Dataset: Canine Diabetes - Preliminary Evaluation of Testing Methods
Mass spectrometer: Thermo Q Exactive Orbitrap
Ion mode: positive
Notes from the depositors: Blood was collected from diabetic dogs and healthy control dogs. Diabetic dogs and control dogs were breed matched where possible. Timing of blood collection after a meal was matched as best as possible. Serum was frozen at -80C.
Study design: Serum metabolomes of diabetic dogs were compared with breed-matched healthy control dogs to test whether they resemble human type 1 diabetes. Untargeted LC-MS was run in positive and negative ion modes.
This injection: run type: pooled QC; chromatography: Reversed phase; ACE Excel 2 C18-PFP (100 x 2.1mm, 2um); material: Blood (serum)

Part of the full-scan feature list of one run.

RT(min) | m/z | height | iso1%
7.44 | 169.0567 | 3.7e5 | 17
7.44 | 234.1329 | 3.4e5 | 12
7.45 | 239.0882 | 7.6e5 | 12
7.45 | 159.1012 | 7.2e5 | 9
7.45 | 314.1799 | 3.7e5 | 16
7.45 | 319.1354 | 3.6e5 | 12
7.45 | 262.1641 | 3.3e5 | 14
7.45 | 140.0542 | 3.0e5 | -
7.45 | 89.5066 | 8.2e5 | -
7.46 | 231.1697 | 1.6e6 | 12
7.46 | 223.1070 | 6.9e5 | 14
7.46 | 191.1273 | 3.4e5 | 9
7.46 | 136.1119 | 2.9e5 | -
7.46 | 181.0603 | 5.9e5 | 9
7.46 | 152.0703 | 4.4e5 | 10
7.47 | 209.1279 | 1.4e6 | 12
7.47 | 135.5358 | 8.0e5 | -
7.47 | 115.0388 | 6.9e5 | 6
7.47 | 195.0623 | 2.9e5 | -
7.47 | 276.1798 | 2.9e5 | -
7.47 | 270.0641 | 2.6e5 | -
7.47 | 140.5280 | 2.6e5 | -
7.47 | 242.1379 | 2.5e5 | 15
7.47 | 144.5411 | 1.3e6 | -
7.47 | 152.0359 | 9.4e5 | 13
7.48 | 160.1328 | 6.4e5 | 9
7.49 | 89.5066 | 7.9e5 | -
7.50 | 199.0960 | 5.6e5 | -
7.50 | 217.1065 | 4.1e5 | 10
7.50 | 262.1641 | 2.5e5 | -
7.50 | 239.0882 | 2.0e6 | 10
7.50 | 123.0802 | 2.0e6 | 6
7.50 | 154.0516 | 1.4e6 | 13
7.50 | 224.0799 | 9.7e5 | 23
7.50 | 143.0454 | 4.2e5 | -
7.51 | 284.0798 | 5.2e5 | 16
7.51 | 267.1330 | 2.8e5 | 20
7.52 | 149.1170 | 1.6e6 | -
7.52 | 229.1176 | 3.2e5 | -
7.52 | 156.1016 | 6.0e5 | 8
7.52 | 173.1168 | 3.2e5 | 11
7.52 | 191.1274 | 3.6e5 | 10
7.52 | 179.5808 | 3.4e5 | 20
7.53 | 82.0221 | 4.2e5 | -
7.53 | 327.2004 | 6.0e5 | 17
7.53 | 349.1823 | 8.2e5 | 16
7.53 | 245.1351 | 5.0e5 | 11
7.53 | 244.6625 | 4.7e5 | 21
7.53 | 223.1535 | 3.7e5 | 12
7.54 | 159.1013 | 5.4e5 | 8
7.54 | 79.0178 | 5.3e5 | -
7.54 | 153.0907 | 4.4e5 | 11
7.54 | 217.0967 | 3.4e5 | 14
7.54 | 141.0907 | 9.8e5 | 9
7.55 | 149.0595 | 7.0e5 | 7
7.55 | 216.1225 | 6.0e5 | -
7.55 | 226.1068 | 4.1e5 | 12
7.55 | 141.5359 | 4.1e5 | -
7.55 | 167.0699 | 3.6e5 | -
7.55 | 121.0646 | 3.5e5 | -
7.55 | 223.0361 | 1.9e6 | 9
7.55 | 203.0910 | 1.2e6 | 9
7.55 | 89.5067 | 9.7e5 | -
7.55 | 391.1353 | 7.4e5 | 22
7.55 | 245.1125 | 4.0e5 | 14
7.55 | 173.5571 | 4.0e5 | -
7.55 | 161.0300 | 3.7e5 | 15
7.55 | 123.0486 | 3.3e5 | -
7.58 | 146.0597 | 5.4e5 | -
7.58 | 224.0911 | 4.5e5 | 11
7.58 | 131.1065 | 2.5e5 | -
7.58 | 199.0960 | 4.6e5 | 13
7.59 | 140.0679 | 1.7e6 | -
7.59 | 156.0490 | 1.7e6 | 13
7.59 | 213.0727 | 7.0e5 | 10
7.59 | 144.5411 | 6.3e5 | -
7.59 | 115.0388 | 4.8e5 | 6
7.59 | 135.5359 | 4.3e5 | -
7.59 | 129.0546 | 3.4e5 | -
7.60 | 190.1069 | 3.8e5 | -
7.60 | 179.0674 | 8.7e5 | 7
7.60 | 174.1121 | 7.1e5 | 11
7.60 | 202.1433 | 4.4e5 | 11
7.61 | 157.0857 | 1.3e6 | 9
7.61 | 245.1353 | 2.5e5 | -
7.62 | 129.0908 | 1.1e6 | 8
7.62 | 79.0177 | 5.0e5 | -
7.62 | 261.1219 | 3.7e5 | -
7.62 | 74.0234 | 6.4e5 | -
7.63 | 230.0972 | 1.6e6 | 17
7.63 | 412.2049 | 1.5e6 | 42
7.63 | 243.0528 | 5.9e5 | -
7.63 | 134.0930 | 3.5e5 | -
7.63 | 207.1095 | 2.0e6 | -
7.63 | 132.0808 | 1.7e6 | 15
7.63 | 117.0563 | 1.3e6 | 9
7.63 | 144.0805 | 1.2e6 | 15
7.63 | 163.0520 | 1.1e6 | 14
7.63 | 289.0489 | 1.1e6 | 16
7.63 | 118.0649 | 1.0e6 | 7
7.63 | 74.0235 | 7.6e5 | -
7.63 | 143.0724 | 7.5e5 | 14
7.63 | 79.0178 | 6.9e5 | -
7.63 | 190.0839 | 5.6e5 | -
7.63 | 151.5441 | 4.7e5 | -
7.63 | 115.0533 | 4.5e5 | -
7.63 | 224.0704 | 3.3e5 | -
7.64 | 392.1881 | 1.0e6 | 28
7.64 | 162.1098 | 6.4e5 | -
7.64 | 221.0923 | 5.3e5 | -
7.64 | 170.0602 | 4.4e5 | -
7.64 | 447.1323 | 2.8e5 | -
7.64 | 160.0755 | 1.3e6 | 13
7.64 | 204.7863 | 5.7e5 | -
7.64 | 314.2163 | 3.2e5 | -
7.64 | 163.0945 | 2.7e5 | -
7.64 | 142.0646 | 2.6e5 | -
7.64 | 204.0895 | 2.5e5 | -
7.64 | 142.5390 | 4.3e5 | -
7.64 | 131.0681 | 2.9e5 | -
7.64 | 217.0963 | 1.7e6 | 12
7.64 | 89.5066 | 8.6e5 | -
7.64 | 168.0157 | 3.4e5 | -
7.64 | 220.1163 | 3.2e5 | -
7.65 | 153.0437 | 1.0e6 | -
7.65 | 113.0353 | 2.7e5 | -
7.65 | 111.5407 | 9.3e5 | -
7.65 | 223.0360 | 6.9e5 | -
7.65 | 363.1618 | 3.8e5 | 15
7.65 | 358.2059 | 4.9e5 | 15
7.65 | 162.0493 | 2.7e5 | -
7.66 | 89.5066 | 1.0e6 | -
7.66 | 173.0298 | 5.5e5 | -
7.66 | 97.5144 | 2.8e5 | -
7.67 | 98.9841 | 2.7e5 | -
7.68 | 82.5371 | 4.6e5 | -
7.68 | 245.1852 | 3.6e5 | 12
7.69 | 124.0755 | 6.0e5 | 7
7.69 | 135.5359 | 1.6e6 | -
7.69 | 127.0752 | 1.5e6 | 7
7.69 | 192.0538 | 1.5e6 | 21
7.69 | 147.5455 | 1.3e6 | -
7.69 | 167.5570 | 1.3e6 | 17
7.69 | 109.0647 | 9.5e5 | 7
7.69 | 252.0536 | 8.7e5 | 11
7.69 | 156.0489 | 7.8e5 | 10
7.69 | 111.0435 | 6.6e5 | 7
7.69 | 126.5305 | 6.6e5 | -
7.69 | 268.0259 | 4.8e5 | 13
7.69 | 212.5670 | 4.6e5 | 17
7.69 | 211.0362 | 3.2e5 | -
7.69 | 144.5412 | 3.0e5 | -
7.69 | 81.0698 | 2.7e5 | -
7.69 | 89.5066 | 9.3e5 | -
7.70 | 261.1225 | 7.1e5 | 15
7.70 | 264.1416 | 4.2e5 | 18
7.71 | 393.2083 | 7.5e5 | 19
7.71 | 371.2266 | 5.5e5 | 20
7.71 | 215.1247 | 4.0e5 | 9
7.71 | 97.9913 | 4.6e5 | -
7.72 | 89.5067 | 9.1e5 | -
7.73 | 91.0273 | 1.2e6 | -
7.74 | 303.1906 | 1.0e6 | 16
7.74 | 174.1121 | 6.3e5 | 8
7.74 | 153.0907 | 3.7e5 | 10
7.74 | 111.1166 | 3.0e5 | 10
7.75 | 171.1010 | 2.1e6 | 10
7.75 | 89.5067 | 1.0e6 | -
7.75 | 155.0595 | 4.1e5 | 16
7.75 | 211.0937 | 3.0e5 | -
7.75 | 229.0942 | 4.8e5 | 12
7.75 | 100.0289 | 2.6e5 | -
7.76 | 295.1281 | 9.5e5 | 15
7.76 | 173.1168 | 3.2e5 | 11
7.76 | 191.1273 | 3.1e5 | 13
7.76 | 156.0672 | 2.9e5 | 16
7.76 | 155.1063 | 4.3e5 | 10
7.77 | 129.0908 | 2.1e6 | 8
7.77 | 111.0803 | 3.4e5 | -
7.77 | 134.0542 | 2.9e5 | -
7.77 | 267.1795 | 4.5e5 | 10
7.77 | 145.5622 | 4.3e5 | -
7.77 | 289.1613 | 3.8e5 | 15
7.77 | 284.2060 | 2.6e5 | 14
7.77 | 138.0911 | 1.7e6 | 9
7.78 | 372.1854 | 3.2e5 | 17
7.79 | 70.0125 | 9.1e5 | -
7.79 | 309.1800 | 2.7e5 | 17
7.80 | 89.5067 | 9.9e5 | -
7.80 | 178.0621 | 5.7e5 | 15
7.80 | 157.5489 | 3.4e5 | -
7.80 | 217.1065 | 1.7e6 | 11
7.81 | 228.0624 | 1.1e6 | 15
7.81 | 146.0597 | 5.1e5 | 14
7.81 | 79.0178 | 3.8e5 | -
7.81 | 158.0961 | 6.1e5 | -
7.82 | 130.1588 | 1.2e6 | 9
7.82 | 402.2324 | 5.4e5 | 17
7.83 | 82.0221 | 4.7e5 | -
7.83 | 89.5066 | 1.0e6 | -
